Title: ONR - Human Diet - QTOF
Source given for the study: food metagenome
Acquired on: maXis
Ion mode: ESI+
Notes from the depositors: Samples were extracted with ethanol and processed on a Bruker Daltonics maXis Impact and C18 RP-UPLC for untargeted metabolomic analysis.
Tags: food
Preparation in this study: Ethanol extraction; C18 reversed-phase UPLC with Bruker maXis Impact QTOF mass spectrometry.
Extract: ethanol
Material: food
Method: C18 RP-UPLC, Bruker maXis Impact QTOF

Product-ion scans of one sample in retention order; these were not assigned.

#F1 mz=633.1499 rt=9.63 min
over 50% at m/z 633.1517.
4 to 15% at m/z 357.0660.
up to 4% at m/z 183.0677 200.9147 301.0710 355.0697.

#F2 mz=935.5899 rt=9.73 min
over 50% at m/z 305.9803.
15 to 50% at m/z 306.9813 935.5945.
4 to 15% at m/z 303.9712 307.9877 932.5337 933.5938.

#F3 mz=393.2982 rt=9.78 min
over 50% at m/z 393.2973.
15 to 50% at m/z 184.0727 264.2689 281.1701.
4 to 15% at m/z 86.0963 124.9992.
up to 4% at m/z 184.8899 193.0808 265.2694 335.1876.

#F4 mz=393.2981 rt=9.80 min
over 50% at m/z 393.2975.
4 to 15% at m/z 184.0740 264.2724 281.1730.
up to 4% at m/z 149.0227 150.0260 165.0868 265.2730 282.1753 340.3504.

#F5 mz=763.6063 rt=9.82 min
over 50% at m/z 393.2977.
15 to 50% at m/z 184.0736 394.3008.
up to 4% at m/z 185.0756 395.3041 760.5784.

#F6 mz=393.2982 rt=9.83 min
over 50% at m/z 149.0234 393.2980.
15 to 50% at m/z 184.0732.
4 to 15% at m/z 124.9993 150.0275 264.2714 281.1709.
up to 4% at m/z 86.0954 163.0712 391.2136.

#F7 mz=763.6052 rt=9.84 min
over 50% at m/z 184.0735 393.2977.
4 to 15% at m/z 185.0766 394.3011 577.5175 760.5767.
up to 4% at m/z 395.3103 575.4954 578.5281 761.5915.

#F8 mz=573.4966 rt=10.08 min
over 50% at m/z 573.4982.
4 to 15% at m/z 184.8915.
up to 4% at m/z 123.0420 255.1224 571.4723.

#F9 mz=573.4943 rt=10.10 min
over 50% at m/z 573.4954.
4 to 15% at m/z 571.4417.
up to 4% at m/z 184.8874.

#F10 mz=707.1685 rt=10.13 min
over 50% at m/z 707.1686.
4 to 15% at m/z 357.0693.
up to 4% at m/z 184.0761 223.0617 225.0576 285.0143 301.0565 355.0697 356.0696 371.0989.

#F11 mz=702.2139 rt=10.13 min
over 50% at m/z 355.0704 356.0690.
15 to 50% at m/z 223.0632 285.0127 299.0602 339.2857 357.0713 359.0276 371.1035 429.0889.

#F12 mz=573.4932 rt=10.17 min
over 50% at m/z 573.4967.
4 to 15% at m/z 123.0411 181.0826 184.8884 195.0990 487.4168 490.0066 515.4462 571.4091 571.4504.

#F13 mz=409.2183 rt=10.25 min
over 50% at m/z 184.0732 264.2686.
4 to 15% at m/z 86.0966 124.9996 163.0733 185.0771 195.0561 265.2716 277.1367 335.1805.

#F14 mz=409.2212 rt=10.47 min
over 50% at m/z 184.0735 264.2694.
4 to 15% at m/z 86.0964 125.0003 181.0823 185.0749 235.1306 237.1120 407.1908 407.2427.

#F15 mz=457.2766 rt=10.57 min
over 50% at m/z 457.2745.
4 to 15% at m/z 123.0408 181.0834 195.1016 197.0758 223.0957 237.1113 325.1600 455.2207 455.3307.

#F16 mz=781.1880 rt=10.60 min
over 50% at m/z 781.1863.
4 to 15% at m/z 184.0728 355.0710 356.0721 357.0683.
up to 4% at m/z 223.0616 225.0618 299.0637 358.0646 373.0971.

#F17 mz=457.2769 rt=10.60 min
over 50% at m/z 457.2774.
4 to 15% at m/z 123.0438 163.0701 173.0782 175.0364 184.8894 237.1063 270.3176.

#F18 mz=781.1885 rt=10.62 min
over 50% at m/z 781.1867.
15 to 50% at m/z 184.0741.
4 to 15% at m/z 223.0659 355.0671 356.0723 357.0645 359.0310.
up to 4% at m/z 224.0618 361.0293 372.1028.

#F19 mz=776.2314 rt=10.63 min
over 50% at m/z 355.0696.
15 to 50% at m/z 184.0742 223.0632 299.0638 341.0179 356.0717 357.0654 359.0296 371.1010 429.0858.

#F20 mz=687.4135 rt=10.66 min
over 50% at m/z 687.4137.
15 to 50% at m/z 685.4412.
4 to 15% at m/z 80.9474 123.0417 137.0552 175.0310 181.0833 197.0798 685.3641 685.5775.

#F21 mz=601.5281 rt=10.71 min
over 50% at m/z 601.5258.
4 to 15% at m/z 181.0832 225.0752 251.1281 599.4188 599.5059.

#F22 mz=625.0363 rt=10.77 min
over 50% at m/z 622.0289.
15 to 50% at m/z 623.0322.
4 to 15% at m/z 540.0059.
up to 4% at m/z 393.9709 475.9951 477.9896 558.0161.

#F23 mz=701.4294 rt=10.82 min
over 50% at m/z 701.4324.
4 to 15% at m/z 177.0907 195.0989 209.0788 355.0706 356.0839 601.5061 603.5344 699.4888 699.5562.

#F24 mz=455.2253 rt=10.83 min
over 50% at m/z 123.0420 138.1293 209.0839.
15 to 50% at m/z 139.0758 166.1210 265.1044 270.3147 365.1844 453.2400 455.2260.

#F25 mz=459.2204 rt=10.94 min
over 50% at m/z 457.2792.
15 to 50% at m/z 457.3403.
4 to 15% at m/z 123.0430 181.0859 197.0770 209.0769 295.1554.
up to 4% at m/z 179.0663 184.0718.

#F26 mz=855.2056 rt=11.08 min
over 50% at m/z 855.2048.
15 to 50% at m/z 355.0706 356.0687 357.0691.
4 to 15% at m/z 223.0630 299.0624 358.0685 359.0307 361.0284 371.1037.

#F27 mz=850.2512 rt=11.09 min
over 50% at m/z 355.0702.
15 to 50% at m/z 223.0636 281.0523 285.0094 299.0622 356.0706 359.0293 371.1020 429.0881.
4 to 15% at m/z 445.1198.

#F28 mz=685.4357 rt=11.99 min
over 50% at m/z 685.4363.

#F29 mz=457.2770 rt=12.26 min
over 50% at m/z 457.2785.
4 to 15% at m/z 123.0417 137.0562 181.0807 455.2321 455.2626.
up to 4% at m/z 193.0850 197.0799 237.1142 455.3342.

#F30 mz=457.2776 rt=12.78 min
over 50% at m/z 457.2773.
4 to 15% at m/z 123.0419 137.0582 181.0841 183.0648 193.0821 197.0757 255.1222.
up to 4% at m/z 121.0642 455.2214.

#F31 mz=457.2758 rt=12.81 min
over 50% at m/z 457.2778.
4 to 15% at m/z 123.0438 132.9866 181.0829 183.0612 193.0818 197.0785 223.0949 455.3358.
up to 4% at m/z 255.1209.

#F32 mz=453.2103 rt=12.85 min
over 50% at m/z 123.0421 162.9985 209.0779 223.0932 225.0720 237.1106 335.1411 393.2222 451.2264 451.2650.

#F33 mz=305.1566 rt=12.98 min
over 50% at m/z 305.1576.
4 to 15% at m/z 175.0349 303.1463.

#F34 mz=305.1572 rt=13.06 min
over 50% at m/z 305.1576.
4 to 15% at m/z 303.1424.
up to 4% at m/z 91.0525 132.9852 167.9968.

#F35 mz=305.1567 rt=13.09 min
over 50% at m/z 305.1574.
4 to 15% at m/z 91.0548 303.1432.
up to 4% at m/z 167.9888.

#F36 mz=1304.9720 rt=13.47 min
over 50% at m/z 701.9612.
15 to 50% at m/z 683.9503 702.9609 703.9601 711.9537 1304.9786.
4 to 15% at m/z 622.0309 685.9459 704.9628 713.9548.

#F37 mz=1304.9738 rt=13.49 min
over 50% at m/z 701.9587.
15 to 50% at m/z 683.9526 702.9681 703.9629 711.9583 1304.9684.
4 to 15% at m/z 685.9563 713.9608.
up to 4% at m/z 622.0262 684.9535.

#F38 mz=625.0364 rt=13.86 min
over 50% at m/z 622.0289.
15 to 50% at m/z 623.0320.
4 to 15% at m/z 477.9901 540.0060.
up to 4% at m/z 393.9706 455.9878 475.9934 558.0173.

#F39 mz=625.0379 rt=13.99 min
over 50% at m/z 622.0287.
15 to 50% at m/z 623.0314.
4 to 15% at m/z 540.0061.
up to 4% at m/z 393.9703 455.9880 475.9947 477.9892 558.0169.
